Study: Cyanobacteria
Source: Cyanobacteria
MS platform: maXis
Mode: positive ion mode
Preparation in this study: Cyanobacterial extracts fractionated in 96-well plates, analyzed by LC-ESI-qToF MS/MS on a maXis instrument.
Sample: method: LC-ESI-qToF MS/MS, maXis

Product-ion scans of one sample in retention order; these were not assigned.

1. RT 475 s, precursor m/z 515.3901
Main peaks, over 20%: 350.2566 350.7582 231.1423
Other peaks, up to 20%: 351.2602 313.2013 295.1920 513.3099 331.2167 415.2320 149.0182 112.0279 167.1811 223.0512 137.0515

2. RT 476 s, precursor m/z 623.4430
Main peaks, over 20%: 623.4485
Other peaks, up to 20%: 593.4336 226.9537 594.4385 295.1931 272.7861 526.2927 185.1272 548.7194 621.6410 271.1357 408.3136 582.3864 621.8741

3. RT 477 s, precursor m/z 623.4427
Main peaks, over 20%: 623.4492
Other peaks, up to 20%: 593.4330 594.4440 226.9509 612.5468 621.4202 418.7524 375.2478 605.3489 267.1014 306.2406 484.1866 163.1056 595.4473

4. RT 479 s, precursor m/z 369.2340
Main peaks, over 20%: 369.2364
Other peaks, up to 20%: 339.2211 363.2176 103.9856 198.0639 353.2595 337.2050 349.2174 135.0788 137.0935 325.1696 327.2399 329.2329 335.1403

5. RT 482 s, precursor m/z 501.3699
Main peaks, over 20%: 501.3772 226.9523
Other peaks, up to 20%: 499.2107 362.9323 342.8961 167.0682 288.9233 178.0176 219.0593 152.1387 76.9815 415.2950 436.1649 304.1518

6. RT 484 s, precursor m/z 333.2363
Main peaks, over 20%: 331.2515 303.8988 233.1553 73.9945 152.9670 95.0858 220.9335 253.9137 257.2473 302.7137 282.1891 138.1348 236.1147 314.2770

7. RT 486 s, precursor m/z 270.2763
Main peaks, over 20%: 270.2795
Other peaks, up to 20%: 160.1313 158.1584 196.1146 197.0154 229.1051 135.1161 162.9154 134.9311 187.0438 248.9668

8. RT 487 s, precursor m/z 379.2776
Main peaks, over 20%: 379.2816
Other peaks, up to 20%: 137.0589 218.1183 377.1395 376.3303 224.0945 359.2126 109.1014 151.0855 215.1663 221.1170 223.0235 338.1822 270.2819

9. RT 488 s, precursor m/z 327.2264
Main peaks, over 20%: 327.2299
Other peaks, up to 20%: 325.2712 289.1939 61.8866 220.9421 284.0938 286.3099 285.2823 291.2649 219.2095 325.2218 240.1458 256.9152 135.1136

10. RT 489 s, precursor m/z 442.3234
Main peaks, over 20%: 442.3292
Other peaks, up to 20%: 339.2226 412.3192 440.3102 135.0561 395.2462 321.2066 317.2041 163.0905 384.2352 269.1443 313.1701 322.2238 341.7143

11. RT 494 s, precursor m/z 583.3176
Main peaks, over 20%: 583.3246
Other peaks, up to 20%: 553.3179 431.2705 228.1505 440.2427 315.2301 213.1629 545.2395 331.1342 350.1817 353.2789 387.2602 157.8832 360.0311

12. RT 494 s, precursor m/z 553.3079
Main peaks, over 20%: 553.3121
Other peaks, up to 20%: 235.1281 195.0655 407.2094 223.0976 461.7142 185.1221 293.0915 531.0055 299.1379 296.1378 487.0327 343.1542 518.9930

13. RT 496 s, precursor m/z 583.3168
Main peaks, over 20%: 583.3225
Other peaks, up to 20%: 324.1126 279.1557 442.3376 412.1870 427.2892 202.1453 307.1783 360.2236 483.3469 503.8255 120.0559 229.1471 244.0995

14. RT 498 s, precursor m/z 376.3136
Main peaks, over 20%: 376.3171
Other peaks, up to 20%: 238.9081 235.9037 273.0890 319.2452 98.0924 308.9769 374.2637 241.0811 335.2065

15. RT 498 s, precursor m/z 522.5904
Main peaks, over 20%: 522.5943
Other peaks, up to 20%: 479.3136 394.2018 209.0492 409.1952 400.1974 316.1988 390.0884 110.1011 398.2733 163.1059 288.9235 486.8001 246.0275

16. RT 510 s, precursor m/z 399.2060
Main peaks, over 20%: 399.2109
Other peaks, up to 20%: 357.1565 299.2381 381.7088 249.0265 301.1235 232.0296 110.0386 344.1023 284.1244 111.0406 283.2639 300.2679 109.0951

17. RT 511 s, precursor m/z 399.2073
Main peaks, over 20%: 399.2121
Other peaks, up to 20%: 373.2509 156.1398 281.2152 262.9266 297.2108 309.8697 339.7171 150.0889 389.1973 193.8782 220.7562 356.1422 355.2153

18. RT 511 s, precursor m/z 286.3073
Main peaks, over 20%: 286.3114
Other peaks, up to 20%: 220.9375 284.2942 243.2245 284.3404 127.0036 238.1217 248.0229 74.0545 269.1024 232.9611 236.7604 260.0474 229.1083

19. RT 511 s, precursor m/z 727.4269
Main peaks, over 20%: 399.2109 400.2137
Other peaks, up to 20%: 401.2069 156.1358

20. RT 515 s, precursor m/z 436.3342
Main peaks, over 20%: 270.2429 271.2429 242.2101 237.1155
Other peaks, up to 20%: 128.1091 238.1092 252.2330 372.1713 355.2638 374.2662 133.0655 296.9671 135.0421 223.0947

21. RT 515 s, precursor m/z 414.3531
Main peaks, over 20%: 270.2425
Other peaks, up to 20%: 242.2098 271.2484 232.1902 288.2543 317.1655 260.2269 272.2447 339.2818 122.0722 372.9662 226.2157 304.1590 404.2638

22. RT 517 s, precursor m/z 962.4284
Main peaks, over 20%: 962.4417
Other peaks, up to 20%: 944.4258 692.8553 900.4536 945.4123 159.1183 457.3428 818.3311 902.4428 960.4120 513.2438 904.4377 778.2853 362.9366

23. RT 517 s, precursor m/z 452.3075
Main peaks, over 20%: 426.3323 264.0508 296.9021 257.0496 291.2043 123.0392 233.1433 379.6746 171.1409 428.1414 302.8108 135.1138 339.2990 412.2399

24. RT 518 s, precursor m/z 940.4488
Main peaks, over 20%: 940.4572
Other peaks, up to 20%: 795.3268 922.4547 890.4262 423.2177 923.4582 703.3261 894.4765 794.3160 391.1907 722.3533 705.3365 457.3555 756.2747

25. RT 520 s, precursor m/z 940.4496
Main peaks, over 20%: 940.4568 456.3415
Other peaks, up to 20%: 567.2484 535.2180 908.4243 721.3412 508.5739 373.1725 923.4370 795.3527 423.2102 894.4616 628.3278 828.4081

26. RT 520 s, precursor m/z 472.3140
Main peaks, over 20%: 472.3194
Other peaks, up to 20%: 99.0842 207.1006 253.0871 135.0052 196.1064 435.8374 284.1279 217.1057 423.1786 166.0824 455.2263 299.1279 416.7688

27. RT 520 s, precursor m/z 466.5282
Main peaks, over 20%: 466.5338
Other peaks, up to 20%: 437.1676 336.2312 365.3059 305.7889 221.1141 342.2154 121.1069 126.9520 247.1713 328.1553 149.0892 220.1004 214.2538

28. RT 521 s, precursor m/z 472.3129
Main peaks, over 20%: 472.3186
Other peaks, up to 20%: 357.0135 191.0790 129.9896 239.1173 271.0968 469.9163 136.0614 273.1778 357.2341 206.9802 226.9568 293.1291 222.2011

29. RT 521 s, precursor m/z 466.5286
Main peaks, over 20%: 466.5335
Other peaks, up to 20%: 445.3339 237.1186 428.3018 243.2858 403.3516 463.7787 110.0970 183.2132 391.7880 111.0049 149.0939 181.0864 433.4188

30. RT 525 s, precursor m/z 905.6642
Main peaks, over 20%: 472.3180 473.3210
Other peaks, up to 20%: 474.3203 456.3426 475.3198

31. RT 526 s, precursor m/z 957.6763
Main peaks, over 20%: 456.3444 457.3474 522.5949
Other peaks, up to 20%: 523.5975 524.3326 458.3492 520.3185 95.8782 153.1122 66.0459 255.8322 426.3518 331.3017 641.0687

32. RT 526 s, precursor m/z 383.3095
Main peaks, over 20%: 383.3127
Other peaks, up to 20%: 295.2058 327.7440 240.0534 248.1604 313.2138 349.7721 230.1511 190.0763 363.1788 370.8173 331.2075 345.2803 354.2217

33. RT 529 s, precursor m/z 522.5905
Main peaks, over 20%: 522.5943 456.3460
Other peaks, up to 20%: 457.3448 520.3262 457.4128 520.5817 145.0019 223.0844 294.1755 500.0141 271.3292 310.3807 426.3347 443.1277

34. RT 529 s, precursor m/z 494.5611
Main peaks, over 20%: 494.5639
Other peaks, up to 20%: 453.3470 211.0974 288.9254 288.6900 201.0294 242.2811 359.1518 430.2967 492.5467 411.1655 220.9380 407.2601 192.1337

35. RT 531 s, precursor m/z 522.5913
Main peaks, over 20%: 522.5954 456.3442
Other peaks, up to 20%: 457.3439 519.3246 221.1431 229.1980 128.9525 278.3248 385.7770 151.1145 320.8643 310.1702 322.8668 479.2648

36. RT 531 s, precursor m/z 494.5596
Main peaks, over 20%: 494.5640
Other peaks, up to 20%: 407.2689 184.0243 250.2709 158.9724 179.1314 419.3184 296.3051 297.1791 437.3287 448.3276 482.7558 441.8006 242.2858

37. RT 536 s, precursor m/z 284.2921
Main peaks, over 20%: 284.2949
Other peaks, up to 20%: 170.2023 260.1336 116.1043 130.1234 270.1801 247.2022 102.0953 135.1183 114.0896 258.1254 282.2766 86.9715 175.0014

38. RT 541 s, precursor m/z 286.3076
Main peaks, over 20%: 286.3100
Other peaks, up to 20%: 284.2937 220.9363 106.0942 269.3140 128.8396 262.8974 212.9042 146.1060 170.8492 266.2469 174.9014 217.0349 275.1739

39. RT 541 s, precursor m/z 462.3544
Main peaks, over 20%: 460.3529 172.1128 460.2976 168.0682 153.0505 133.0745 242.2841 459.7961 135.0812 291.2241 376.1888 459.2843 199.0285 234.1526

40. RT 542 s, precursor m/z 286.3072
Main peaks, over 20%: 286.3103
Other peaks, up to 20%: 284.2968 220.9322 73.0544 240.0382 176.9705 146.1205 158.9148 150.9581 137.1519 247.1240 249.1455 187.0817 235.8669

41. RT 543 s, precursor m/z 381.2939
Main peaks, over 20%: 381.2968
Other peaks, up to 20%: 109.0991 252.1632 57.0888 311.0891 127.1155 179.1768 319.1809 379.2958 140.9786 152.0871 366.1841 106.9196 313.1983

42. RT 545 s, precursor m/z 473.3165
Main peaks, over 20%: 473.3213
Other peaks, up to 20%: 471.3300 455.3163 201.9525 344.8071 243.0683 439.3577 454.2962 211.1283 337.0263 437.2666 221.0811 429.3482 132.9782

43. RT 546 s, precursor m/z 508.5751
Main peaks, over 20%: 508.5810
Other peaks, up to 20%: 439.1580 465.2539 493.3851 504.6566 506.3789 484.9624 248.1605 304.1728 469.3556 336.8112 217.9595 485.3271 231.0879

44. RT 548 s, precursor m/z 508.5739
Main peaks, over 20%: 508.5807
Other peaks, up to 20%: 474.3346 505.9224 465.5357 449.9308 211.1256 237.2289 372.1620 484.2398 499.3784 462.1719 158.0233 506.4506 256.3004

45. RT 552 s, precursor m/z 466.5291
Main peaks, over 20%: 466.5338
Other peaks, up to 20%: 288.9136 347.2542 249.1899 184.8976 396.7781 183.9411 405.2567 364.3368 430.8051 194.9379 353.2680 407.2700 464.3391

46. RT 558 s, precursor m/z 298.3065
Main peaks, over 20%: 256.2632 298.3083 257.2676
Other peaks, up to 20%: 274.1586 258.2716 256.9984 259.2809 214.9240 179.1823 238.2526

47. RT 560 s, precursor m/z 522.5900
Main peaks, over 20%: 522.5974
Other peaks, up to 20%: 270.3130 362.9933 176.0956 520.5824 419.8938 456.8575 122.0963 243.1796 390.0845 154.1184 479.2636 450.0404 513.8882

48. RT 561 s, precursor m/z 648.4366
Main peaks, over 20%: 648.4437
Other peaks, up to 20%: 226.9546 444.2135 315.2089 305.1736 355.0687 578.4327 362.9288 288.9257 587.8403 151.1294 234.1742 249.9189 581.9457

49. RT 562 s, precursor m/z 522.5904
Main peaks, over 20%: 522.5966
Other peaks, up to 20%: 270.3188 184.8840 185.1302 493.8227 454.2500 417.2194 507.5034 326.3086 166.1053 271.3208 485.2911 478.7648 210.0890

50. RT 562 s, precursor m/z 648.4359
Main peaks, over 20%: 648.4425
Other peaks, up to 20%: 226.9568 430.3176 265.2709 181.1212 306.2863 308.1346 262.1143 169.1217 253.0679 282.1356 286.8406 476.3300 310.2057

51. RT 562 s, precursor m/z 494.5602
Main peaks, over 20%: 494.5669
Other peaks, up to 20%: 492.5562 253.1819 317.3036 364.4048 452.4876 362.9283 226.9545 303.2643 319.2203 368.2205 221.9371 264.9793 416.3461

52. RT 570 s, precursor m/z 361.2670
Main peaks, over 20%: 361.2708
Other peaks, up to 20%: 158.9658 336.1869 226.9471 252.9127 326.2078 260.0887 342.3032 297.6839 325.2096 338.6759 196.8703 289.0688 341.3324

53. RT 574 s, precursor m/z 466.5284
Main peaks, over 20%: 466.5345 464.3707
Other peaks, up to 20%: 270.2428 242.2100 271.2437 242.2824 332.8210 238.0232 330.9217 464.5278 430.2845 421.1627 147.0794 148.1237

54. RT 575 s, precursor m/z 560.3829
Main peaks, over 20%: 560.3911
Other peaks, up to 20%: 209.1413 524.8568 255.1485 288.9214 241.1312 524.3555 556.4233 182.0864 260.9013 249.1520 499.3517 240.0566 318.2435

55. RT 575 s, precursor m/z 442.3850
Main peaks, over 20%: 270.2434 242.2122
Other peaks, up to 20%: 271.2455 442.3910 424.3679 439.2497 179.1264 306.8905 372.1558 272.2511 227.0527 239.1019 288.2547 260.2256

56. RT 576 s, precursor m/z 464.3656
Main peaks, over 20%: 464.3713 270.2424 242.2113
Other peaks, up to 20%: 298.2757 271.2454 243.2146 44.9519 120.0973 226.2141 444.9393 254.2499 189.0957 246.3054 258.9158

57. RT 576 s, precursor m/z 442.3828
Main peaks, over 20%: 270.2413 242.2113 298.2687 185.1212 227.2010
Other peaks, up to 20%: 271.2467 243.2148 106.0918 442.3892 393.3412 299.2766 288.2519 317.2859 167.1057

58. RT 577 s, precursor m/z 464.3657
Main peaks, over 20%: 464.3721 270.2441
Other peaks, up to 20%: 242.2128 298.2772 271.2424 299.2785 422.3141 276.1888 462.2324 83.0607 342.6869 207.2095 316.0330 135.0490

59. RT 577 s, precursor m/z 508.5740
Main peaks, over 20%: 508.5799
Other peaks, up to 20%: 210.1210 292.1798 257.3019 280.8642 463.2553 195.0658 306.8933 476.2873 505.2073 226.8732 226.9554 265.1709 434.0741

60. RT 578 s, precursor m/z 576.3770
Main peaks, over 20%: 576.3832
Other peaks, up to 20%: 270.2440 574.3992 448.3072 312.8787 540.3360 558.4066 151.0807 289.1438 464.4123 251.1822 470.2706 235.1285 307.1893

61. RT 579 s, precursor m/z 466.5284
Main peaks, over 20%: 466.5353 464.3711
Other peaks, up to 20%: 298.2767 214.1781 270.2426 243.2137 75.0820 464.2583 321.1897 271.2610 129.9671 285.1822 218.0685 150.0894

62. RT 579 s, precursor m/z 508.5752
Main peaks, over 20%: 508.5814
Other peaks, up to 20%: 284.3361 371.1706 492.5598 233.2225 251.1317 185.0439 444.7343 492.7982 506.5857 264.1315 184.8464 237.0791 385.2314

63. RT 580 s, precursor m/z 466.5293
Main peaks, over 20%: 466.5352
Other peaks, up to 20%: 464.3678 214.1818 298.2750 242.2200 181.0543 243.2890 243.9412 460.1744 242.2919 304.1140 317.2329 166.0874 270.2426

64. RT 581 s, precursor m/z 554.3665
Main peaks, over 20%: 554.3729
Other peaks, up to 20%: 543.8962 552.3900 551.3562 362.9271 243.1742 430.9179 188.1039 551.8900 551.6485 358.3910 177.1084 309.1030 216.9151

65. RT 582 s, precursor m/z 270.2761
Main peaks, over 20%: 252.2738 141.9847 228.1395 109.0660 248.2077 125.1314 253.0143 90.8608 202.7772

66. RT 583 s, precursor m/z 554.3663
Main peaks, over 20%: 554.3737
Other peaks, up to 20%: 551.3243 551.6388 552.4066 272.2119 543.8813 472.2830 551.8524 371.2162 537.9977 209.1327 223.0918 158.9627 343.0328

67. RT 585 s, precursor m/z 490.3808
Main peaks, over 20%: 276.1942 277.1938 357.1487 227.0376 488.3376 157.1415 288.9336 194.8821 447.3766 266.8806 407.2293
Other peaks, up to 20%: 173.0173 388.2788 443.3876

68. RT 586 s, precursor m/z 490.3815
Main peaks, over 20%: 276.1974 288.9246 250.1909 293.1359 488.3337 205.1295 262.1724 372.2519 200.9534 277.1913 327.2655 217.0909 223.0620 223.1958

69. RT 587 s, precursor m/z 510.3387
Main peaks, over 20%: 508.5822 510.3440
Other peaks, up to 20%: 226.9510 220.9455 499.3583 166.0927 486.1818 499.8602 177.1085 232.9004 173.1537 444.8684 461.3728 346.1466

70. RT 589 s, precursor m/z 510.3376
Main peaks, over 20%: 508.5815 510.3438
Other peaks, up to 20%: 507.2996 308.9040 490.3588 431.3632 507.7985 507.3698 388.2913 492.3346 323.2255 478.3086 508.5067 183.9656

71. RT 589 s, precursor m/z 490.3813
Main peaks, over 20%: 276.1949 490.3857 488.3384 488.8267 242.2848 374.3013 322.2329 262.1802 263.1809 216.9329 288.9230 248.1547 487.5192 358.3009

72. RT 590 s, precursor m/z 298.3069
Main peaks, over 20%: 184.8903 270.2398

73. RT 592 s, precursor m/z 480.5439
Main peaks, over 20%: 480.5497
Other peaks, up to 20%: 227.1730 262.9304 341.9838 372.1987 225.0966 257.2637 276.8838 214.2278 270.3247 414.2668 284.3328 439.3548 476.4655

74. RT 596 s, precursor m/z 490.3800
Main peaks, over 20%: 262.1788 263.1786 488.3380 490.3854 336.2492 392.3083 488.8346 276.1917 222.1774 424.7597
Other peaks, up to 20%: 488.4902 276.2315 214.0936 231.8963

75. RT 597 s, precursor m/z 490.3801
Main peaks, over 20%: 262.1778 336.2504 276.1916 490.3860 488.8372 488.3291
Other peaks, up to 20%: 226.9478 222.1787 221.1754 263.1788 337.2539 375.3063 208.1784 318.3003

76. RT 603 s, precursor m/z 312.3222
Main peaks, over 20%: 312.3258
Other peaks, up to 20%: 116.1082 307.1439 235.1315 272.3040 267.1737 226.9481 275.1977 200.8859 217.1205

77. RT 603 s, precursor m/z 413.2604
Main peaks, over 20%: 413.2661 410.4677
Other peaks, up to 20%: 411.4784 371.1647 411.3068 233.1100 190.0684 329.2399 411.3801 411.2187 189.0193 290.3325 372.9590 395.3628

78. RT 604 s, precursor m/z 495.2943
Main peaks, over 20%: 495.3001
Other peaks, up to 20%: 226.9518 362.9282 492.5496 242.2834 430.9113 270.3075 493.0418 243.2839 493.4115 475.3165 264.1152 163.1058 427.7664

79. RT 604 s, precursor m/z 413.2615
Main peaks, over 20%: 413.2660
Other peaks, up to 20%: 410.4734 411.4775 121.1024 301.1385 395.3651 371.1669 172.1234 227.1816 131.0876 269.2225 368.9958 273.1842 189.0163

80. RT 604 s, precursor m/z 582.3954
Main peaks, over 20%: 582.4001
Other peaks, up to 20%: 579.9266 249.1037 194.1496 446.8886 213.1483 330.8854 226.9432 572.9331 574.5106 481.5551 153.0922 419.2131 244.9239

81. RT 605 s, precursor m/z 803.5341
Main peaks, over 20%: 413.2653 226.9490
Other peaks, up to 20%: 414.2722 801.6428 301.1426 362.9300 539.3735 222.0883 273.1119 489.3362 302.1531 633.4044 486.8482 739.8712

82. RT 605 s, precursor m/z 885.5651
Main peaks, over 20%: 495.2979 494.5616 413.2671 495.5708 496.3027
Other peaks, up to 20%: 497.3075 414.2641 881.5727 410.4792 495.3581 609.8912 883.6388 493.4292 885.5693

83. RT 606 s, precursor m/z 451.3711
Main peaks, over 20%: 451.3750 413.2679
Other peaks, up to 20%: 449.2766 315.1346 320.8219 168.0908 335.9535 429.0265 226.9507 448.2144 177.2300 235.1372 313.1808 256.2588

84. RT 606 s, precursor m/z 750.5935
Main peaks, over 20%: 413.2645 414.2672
Other peaks, up to 20%: 415.2719 301.1430 709.3756 480.5512 391.2483 710.3787 216.0454 131.0670 293.0709 351.8441 321.1997 669.4667

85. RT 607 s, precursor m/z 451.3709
Main peaks, over 20%: 451.3722 413.2654
Other peaks, up to 20%: 216.7596 158.9675 449.2976 199.1325 200.1952 413.3511 440.0964 161.1348 309.2601 374.0427 391.2208 184.8893

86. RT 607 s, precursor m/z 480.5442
Main peaks, over 20%: 480.5484
Other peaks, up to 20%: 413.2732 394.2643 256.2938 464.5229 321.2069 436.2730 235.1494 343.1430 240.2754 242.2843 194.9432 236.1359 159.0253

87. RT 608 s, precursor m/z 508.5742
Main peaks, over 20%: 508.5796
Other peaks, up to 20%: 506.5677 226.9496 306.8939 267.2643 372.1711 249.1676 261.9178 444.4440 298.8591 360.3342 421.2197 311.1279 442.8766

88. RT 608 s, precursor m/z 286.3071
Main peaks, over 20%: 284.2949 286.3078
Other peaks, up to 20%: 109.0971 266.2861 246.1148 132.9897 145.9787 139.8682 156.0932 220.9304 200.8658

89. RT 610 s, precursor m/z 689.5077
Main peaks, over 20%: 226.9518 335.8260 233.0672 671.4504 687.4893 366.9227 385.4065 353.3013 655.9246 686.4396 199.0736 526.3300 292.9246 106.9526

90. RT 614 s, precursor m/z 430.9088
Main peaks, over 20%: 226.9514
Other peaks, up to 20%: 227.9556 109.0993 312.2981 326.1939 347.0281 361.3200 228.9637 355.8381 222.1419 428.3762 158.9675 97.9467 411.3719

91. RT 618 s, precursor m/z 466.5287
Main peaks, over 20%: 466.5346
Other peaks, up to 20%: 158.9635 177.1190 334.8316 447.4866 233.0887 463.7817 464.3134 242.2858 377.0545 461.8729 463.4195 414.0153 283.1628
